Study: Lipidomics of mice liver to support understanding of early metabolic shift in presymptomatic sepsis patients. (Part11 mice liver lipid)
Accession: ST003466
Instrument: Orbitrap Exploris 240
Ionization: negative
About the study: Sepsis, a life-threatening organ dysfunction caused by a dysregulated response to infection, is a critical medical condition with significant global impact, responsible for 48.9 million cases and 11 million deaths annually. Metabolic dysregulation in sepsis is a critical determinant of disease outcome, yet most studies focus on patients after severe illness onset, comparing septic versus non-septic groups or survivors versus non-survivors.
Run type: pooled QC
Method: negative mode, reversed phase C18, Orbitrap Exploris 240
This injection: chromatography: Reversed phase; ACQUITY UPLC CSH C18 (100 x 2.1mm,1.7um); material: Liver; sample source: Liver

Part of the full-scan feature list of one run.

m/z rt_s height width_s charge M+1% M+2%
298.943 35 5.9e6 3 1 4 4
311.002 39 2.3e6 3 1 15 10
281.010 39 8.9e6 3 - - -
357.008 39 3.3e6 3 1 19 9
223.028 39 1.6e6 4 - - -
385.021 42 5.5e6 3 1 23 13
413.974 42 1.8e6 4 1 27 13
403.946 42 1.6e6 3 1 26 43
383.982 45 1.3e7 5 1 22 11
223.028 45 1.1e7 3 - - -
239.060 45 4.2e6 3 - - -
202.079 45 3.1e6 4 1 13 -
503.084 45 2.3e6 3 1 43 26
355.028 46 4.9e7 4 1 19 10
532.038 46 1.4e7 3 1 43 28
373.953 46 9.6e6 5 1 24 40
431.026 46 2.4e6 3 1 24 12
225.008 46 2.3e6 3 - - -
363.924 46 1.5e6 5 1 23 67
401.034 49 2.0e7 3 1 23 10
373.039 49 2.9e6 3 1 21 16
595.095 49 2.6e6 2 1 47 27
624.049 49 1.9e6 2 1 48 -
578.043 49 1.7e6 3 1 40 29
317.101 51 2.1e6 3 - - -
459.040 51 2.0e6 5 1 34 20
429.047 53 4.1e7 3 1 30 16
458.001 53 1.2e7 4 1 36 17
447.972 53 1.1e7 4 1 30 48
680.075 53 7.6e6 3 1 61 46
202.079 53 2.8e6 4 - - -
437.943 53 2.5e6 3 1 28 74
313.078 53 1.6e6 3 1 23 9
415.032 55 3.1e6 3 1 25 11
612.330 60 8.4e6 3 1 36 8
489.014 60 3.0e6 4 1 31 20
313.078 61 2.1e6 4 1 21 11
524.278 62 7.3e6 4 1 30 7
588.330 62 5.8e6 3 1 34 7
505.045 63 8.2e6 3 1 33 20
389.076 63 4.1e6 3 1 31 19
435.082 63 3.2e6 3 1 26 14
532.019 64 2.2e7 5 1 39 22
828.113 64 1.3e7 3 1 68 52
564.330 64 1.1e7 3 1 30 6
202.079 64 3.6e6 5 1 9 -
632.952 64 3.0e6 3 1 41 39
845.165 64 2.2e6 3 1 84 57
487.022 64 1.8e6 3 1 31 -
832.109 64 1.7e6 3 1 38 11
373.045 64 1.7e6 4 1 23 19
582.002 64 1.5e6 4 1 44 31
503.066 65 5.8e7 4 1 38 21
521.991 65 1.1e7 5 1 38 53
500.278 65 5.2e6 3 1 32 6
511.962 65 1.8e6 5 1 38 85
535.019 66 1.7e6 5 1 31 12
476.278 67 1.8e6 3 1 25 -
533.059 80 4.8e6 3 1 44 27
562.012 80 2.0e6 3 - - -
373.045 80 1.8e6 3 1 33 19
540.330 81 1.4e7 4 1 28 6
206.973 81 7.5e6 18 1 5 2
532.019 81 2.8e6 5 1 35 21
503.066 81 7.0e6 5 1 36 26
521.991 81 2.1e6 5 1 36 47
563.033 83 5.7e6 3 1 40 29
591.986 83 2.1e6 3 1 42 24
581.957 83 1.9e6 3 1 48 68
447.064 84 1.9e6 4 1 35 22
606.038 85 1.2e7 6 1 45 29
976.150 85 1.2e7 4 1 90 78
596.009 85 8.7e6 6 1 46 58
452.278 85 6.5e6 3 1 23 4
202.079 85 3.5e6 5 1 13 -
1014.125 85 2.1e6 5 1 64 45
585.981 85 2.1e6 6 - - -
566.346 85 2.0e6 5 1 30 6
696.942 85 1.6e6 4 1 48 57
577.085 85 6.3e7 6 1 47 27
239.060 85 2.9e7 3 - - -
223.028 85 2.8e7 3 - - -
373.045 85 1.1e7 3 1 24 21
993.202 85 4.8e6 5 1 95 81
224.027 85 3.9e6 3 1 10 -
240.058 85 3.5e6 3 - - -
706.971 85 3.5e6 4 1 56 51
561.041 85 3.2e6 4 1 46 -
241.056 85 2.8e6 4 - - -
225.025 85 2.7e6 3 - - -
463.095 85 2.5e6 3 - - -
709.970 85 1.9e6 4 1 56 33
1012.127 85 1.8e6 5 1 75 -
587.978 86 1.8e6 7 1 40 34
478.294 89 3.1e6 4 1 28 4
683.057 100 2.2e6 4 1 52 36
567.088 100 1.5e6 3 1 48 32
473.073 108 5.8e6 3 1 31 16
637.052 112 1.5e6 3 1 49 34
206.973 114 5.8e6 30 1 5 2
568.362 114 5.2e6 5 1 30 7
651.104 119 5.1e7 7 1 52 35
680.057 119 4.9e6 8 - - -
670.028 119 4.8e6 9 1 54 -
1162.163 119 1.9e6 6 1 69 50
659.999 119 1.8e6 10 - - -
661.997 119 1.8e6 10 - - -
625.031 119 1.6e6 6 1 53 56
1124.188 119 5.5e6 6 1 112 97
202.079 119 4.8e6 5 1 11 -
1141.239 119 4.7e6 6 1 94 108
635.059 119 3.8e6 5 1 57 -
571.111 119 2.7e6 5 1 59 65
780.990 119 2.7e6 5 1 62 59
682.056 119 1.8e6 8 - - -
239.060 120 8.8e7 4 - - -
223.028 120 5.4e7 4 - - -
313.078 120 4.2e7 4 1 21 13
581.140 120 1.8e7 4 1 49 35
240.059 120 1.2e7 4 1 8 6
241.056 120 8.8e6 4 - - -
480.309 120 8.0e6 5 1 30 6
224.027 120 6.4e6 4 1 12 6
297.047 120 5.7e6 4 - - -
225.025 120 5.1e6 4 - - -
783.988 120 1.6e6 5 1 62 44
327.233 121 1.9e6 3 - - -
672.026 123 3.3e6 9 1 43 -
681.058 123 2.7e6 8 - - -
595.101 129 2.0e6 3 1 56 36
445.238 129 5.1e6 4 1 23 4
206.973 129 4.2e6 15 1 5 -
667.533 129 3.0e6 3 1 39 10
371.066 129 2.5e6 4 1 27 18
507.121 129 2.4e6 5 1 42 27
223.028 130 3.7e6 5 - - -
567.088 132 9.8e6 3 1 49 33
521.082 132 2.7e6 3 1 45 32
635.076 132 1.6e6 3 1 46 -
637.051 134 3.4e6 4 1 50 35
651.104 134 3.3e6 7 1 55 40
671.099 135 2.8e6 5 1 58 46
787.067 135 2.2e6 4 1 67 52
596.009 139 5.9e6 6 1 40 64
607.038 139 1.6e6 7 - - -
577.085 140 4.7e7 5 1 45 28
585.980 140 3.3e6 4 1 56 96
947.196 140 2.4e6 3 1 87 76
524.111 140 2.2e6 5 1 42 28
501.088 140 1.9e6 5 1 19 -
551.011 140 1.6e6 5 - - -
461.116 140 4.0e8 4 1 43 26
507.121 140 2.3e8 4 1 45 29
923.238 140 1.3e7 3 1 84 80
202.079 140 1.1e7 5 1 12 -
465.110 140 9.2e6 4 1 21 -
575.109 140 5.0e6 6 1 49 -
977.151 140 4.6e6 4 1 81 49
976.150 140 4.5e6 4 - - -
549.090 140 3.2e6 5 1 41 39
203.087 140 2.7e6 5 - - -
561.040 140 2.0e6 5 1 45 30
497.093 141 1.3e7 5 1 48 58
389.076 141 3.3e6 6 1 35 14
417.072 141 1.7e6 4 - - -
811.319 142 3.1e6 3 1 76 -
606.038 142 3.0e6 7 - - -
671.099 144 3.1e6 3 1 66 47
717.104 144 1.8e6 3 1 60 -
623.090 145 8.3e6 4 1 46 30
595.095 145 1.9e6 4 1 36 35
651.104 146 5.5e6 4 1 50 35
206.973 151 3.5e6 29 1 5 -
607.059 156 1.6e6 4 1 47 31
651.104 167 2.5e6 5 1 49 36
744.047 172 3.3e6 10 1 57 -
734.018 172 2.1e6 9 - - -
725.122 173 3.6e7 9 1 60 44
1272.225 173 2.6e6 7 1 125 -
203.087 173 1.7e6 5 - - -
202.079 174 7.5e6 5 1 13 -
645.130 174 5.7e6 6 - - -
1289.277 174 3.5e6 7 1 120 -
681.156 174 2.9e6 5 1 56 34
648.128 174 2.1e6 6 1 66 -
224.027 174 2.0e6 5 - - -
313.078 175 1.6e8 5 1 24 13
655.159 175 8.2e7 5 1 58 44
239.060 175 2.7e7 5 - - -
297.047 175 1.7e7 5 - - -
223.028 175 1.4e7 5 - - -
387.097 175 1.2e7 5 1 29 18
240.058 175 3.7e6 4 1 10 -
298.047 175 3.1e6 5 - - -
241.056 175 2.7e6 4 - - -
299.043 175 2.4e6 5 1 21 -
225.025 175 1.6e6 5 - - -
709.078 175 2.5e6 6 1 69 47
647.128 176 4.3e6 6 - - -
646.131 176 3.4e6 6 - - -
1275.224 176 2.2e6 7 - - -
746.045 178 2.5e6 10 - - -
736.016 178 1.9e6 9 - - -
754.076 179 2.1e6 10 1 63 45
595.101 181 5.4e6 3 1 53 41
595.101 187 2.9e6 3 1 57 43
206.973 187 2.8e6 16 - - -
223.028 187 3.0e6 5 - - -
239.060 187 2.3e6 6 - - -
745.118 187 2.1e6 3 1 64 52
723.595 188 4.4e6 3 1 44 12
473.270 188 4.2e6 5 1 24 4
373.045 188 1.9e6 6 1 29 -
581.140 190 8.4e6 3 1 50 33
671.099 190 2.0e6 3 1 62 48
641.107 190 6.5e6 5 1 54 40
725.123 193 5.2e6 10 1 60 38
665.137 193 4.7e6 3 1 56 30
681.096 194 3.4e6 3 1 61 45
647.109 194 3.1e6 3 1 49 45
521.083 194 1.5e7 3 1 48 27
581.140 194 8.9e6 4 1 48 33
611.133 194 5.7e6 4 1 57 42
657.137 194 2.1e6 3 1 46 28
202.079 195 4.5e6 4 1 11 -
445.084 196 1.2e8 3 1 40 26
651.103 196 4.4e7 5 1 51 34
535.135 196 1.3e7 3 1 48 31
670.028 196 9.4e6 5 1 56 64
571.111 196 8.8e6 5 1 44 62
680.057 196 4.8e6 5 1 58 32
659.999 196 4.4e6 5 1 56 95
449.079 196 3.2e6 3 1 25 -
598.130 196 1.8e6 5 1 43 28
607.137 196 1.7e6 4 1 50 29
625.031 196 1.7e6 4 1 41 57
621.111 205 2.4e6 4 1 45 32
725.124 206 9.5e6 5 1 56 -
521.083 207 1.3e7 3 1 46 31
727.100 207 1.1e7 5 1 61 46
611.133 207 4.1e6 3 1 51 38
647.108 207 1.8e6 3 1 56 67
735.995 207 1.8e6 3 1 53 94
674.128 207 1.6e6 4 1 55 42
746.024 207 2.9e6 5 1 66 67
681.078 214 2.8e6 4 1 54 36
621.111 217 1.9e6 4 1 46 30
799.141 223 2.6e7 10 1 67 56
865.502 223 2.8e6 4 1 59 18
1422.264 223 2.2e6 6 - - -
729.178 224 2.2e8 5 1 65 52
313.078 224 1.1e8 5 1 21 13
239.060 224 7.0e7 5 - - -
387.097 224 5.1e7 5 1 32 17
223.028 224 2.9e7 5 - - -
719.149 224 1.3e7 5 1 61 75
202.079 224 1.3e7 5 1 12 -
240.059 224 8.5e6 5 1 9 5
241.056 224 7.0e6 5 - - -
755.175 224 4.2e6 5 - - -
756.175 224 3.7e6 5 1 60 31
1437.315 224 3.2e6 5 1 138 -
225.025 224 3.1e6 5 - - -
203.087 224 2.4e6 5 - - -
298.046 224 2.2e6 5 - - -
203.074 224 1.8e6 4 - - -
297.047 225 9.7e6 5 - - -
224.027 225 3.5e6 5 1 15 -
1423.263 225 1.5e6 6 1 72 -
519.103 226 2.1e7 4 1 47 33
447.064 226 4.9e6 5 1 46 24
357.014 226 2.4e6 5 1 21 -
669.120 227 2.8e6 3 1 63 47
725.122 228 2.7e6 5 1 55 39
818.066 228 1.7e6 14 1 72 91
810.035 229 2.0e6 15 1 64 48
808.037 229 1.8e6 15 1 73 -
595.101 232 2.5e6 5 1 54 36
755.115 232 3.1e6 4 1 63 50
715.126 236 1.8e6 5 1 59 48
595.101 241 1.3e7 3 1 56 40
803.105 241 1.5e6 5 1 70 63
721.127 242 2.1e6 4 1 67 84
755.115 242 3.6e6 5 1 68 50
818.066 245 2.4e6 4 1 64 80
739.156 249 8.7e6 4 1 59 40
671.099 260 5.4e6 9 1 61 51
914.009 260 1.5e6 7 1 75 -
916.007 262 1.8e6 7 1 62 52
905.113 263 5.4e6 7 1 71 58
803.105 263 2.8e6 6 1 76 66
831.113 263 2.6e6 7 1 63 56
743.139 264 3.9e7 5 1 71 58
202.079 264 2.0e6 9 - - -
755.096 266 1.6e7 6 1 64 46
727.102 266 3.7e6 6 1 57 46
763.993 266 2.2e6 6 1 59 99
639.128 266 2.1e6 5 1 60 36
1187.251 266 1.9e6 3 1 95 105
774.021 266 1.8e6 6 1 57 67
1099.200 266 1.7e6 4 1 60 35
593.122 266 1.7e6 5 1 61 39
206.973 274 2.1e6 53 - - -
829.134 277 1.7e6 6 1 71 63
878.157 283 1.5e6 10 1 22 -
873.159 284 2.0e7 12 1 77 -
241.056 284 2.0e7 5 - - -
202.079 284 1.1e7 5 1 11 -
225.025 284 8.1e6 5 - - -
876.158 284 6.8e6 12 - - -
297.047 284 3.9e6 5 1 28 14
203.087 284 2.2e6 5 - - -
828.196 284 1.6e6 3 - - -
803.196 285 2.6e8 5 1 75 63
239.060 285 2.0e8 5 - - -
223.028 285 8.2e7 5 - - -
313.078 285 3.7e7 5 1 20 15
240.059 285 2.7e7 5 1 7 7
387.097 285 2.2e7 5 1 34 19
793.168 285 1.3e7 7 1 71 93
224.027 285 1.1e7 5 1 9 6
829.193 285 5.1e6 5 1 74 56
820.186 285 2.7e6 8 1 75 63
304.914 285 1.5e6 22 - - -
877.157 287 3.0e6 12 - - -
875.158 288 1.3e7 12 - - -
892.084 290 1.8e6 11 1 65 88
884.053 290 2.1e6 16 1 60 49
882.056 290 1.7e6 20 1 81 -
789.144 294 4.3e7 5 1 71 60
671.099 294 2.9e7 5 1 65 46
779.115 294 2.2e6 5 1 65 72
743.139 295 2.7e7 5 1 72 53
905.113 295 9.1e6 5 1 76 61
916.006 295 2.6e6 5 1 51 39
914.009 295 2.2e6 5 1 64 -
877.114 295 1.9e6 5 1 77 66
924.038 295 1.7e6 5 1 57 80
857.131 295 1.5e6 6 1 65 46
695.130 308 9.7e6 7 1 58 36
667.135 308 1.8e6 7 1 58 41
714.054 309 2.2e6 7 1 52 73
824.544 314 2.2e6 6 1 56 18
888.062 316 1.8e6 8 1 60 -
743.139 316 1.3e8 5 1 73 58
859.105 316 1.7e7 6 1 73 60
779.115 316 1.1e7 6 1 73 88
806.134 316 9.1e6 6 1 72 58
878.032 316 5.6e6 6 1 66 85
870.001 316 4.1e6 6 1 65 51
789.144 316 4.1e6 5 1 77 61
868.003 316 3.3e6 6 1 81 -
833.035 316 2.5e6 6 1 66 96
831.113 316 1.7e6 6 1 64 77
857.131 317 9.0e6 6 1 73 -
202.079 317 4.5e6 6 1 13 -
806.497 319 1.9e6 6 1 58 17
848.544 320 1.9e6 7 1 56 17
1009.126 324 1.7e6 6 1 79 69
813.174 324 1.0e7 6 1 63 46
893.155 324 6.8e6 5 1 87 73
803.105 324 2.0e6 5 1 74 63
822.070 324 1.7e6 7 1 63 107
857.518 331 7.2e6 6 1 47 15
743.139 331 2.3e7 5 1 72 57
857.132 331 3.0e6 6 1 74 -
779.115 331 2.8e6 6 1 66 85
806.136 331 2.3e6 6 1 76 63
859.106 332 1.3e7 7 1 69 59
878.032 332 3.4e6 7 1 71 98
870.001 333 1.7e6 6 1 59 55
1009.126 339 3.0e6 7 1 92 76
874.560 339 5.0e6 7 1 54 16
1007.148 339 2.0e6 6 1 88 -
956.152 339 1.5e6 5 1 79 78
893.155 340 7.8e6 7 1 87 74
883.534 341 4.2e6 7 1 50 16
206.973 341 3.7e6 39 1 5 2
760.492 342 2.5e6 6 1 47 14
833.518 342 1.9e6 6 1 48 14
824.544 343 2.0e6 7 1 46 12
829.115 344 2.9e6 6 1 70 57
863.162 345 1.8e6 5 1 76 69
893.156 349 1.0e7 7 1 83 77
1009.124 349 5.4e6 7 1 84 76
803.105 349 3.7e6 7 1 75 67
1028.049 349 1.7e6 7 1 86 109
1007.148 350 1.6e6 9 1 96 -
769.148 351 4.1e6 6 1 55 45
789.144 356 2.3e7 6 1 75 58
743.139 356 2.2e7 6 1 68 56
859.105 356 1.4e7 7 1 75 62
800.544 356 7.2e6 12 1 45 -
779.116 356 6.1e6 7 1 74 89
806.135 357 3.0e6 7 1 72 60
878.032 358 3.9e6 6 1 81 91
870.001 358 3.2e6 6 1 56 43
868.003 358 2.7e6 6 1 66 -
888.061 358 1.7e6 7 1 60 53
857.132 358 7.8e6 7 1 73 -
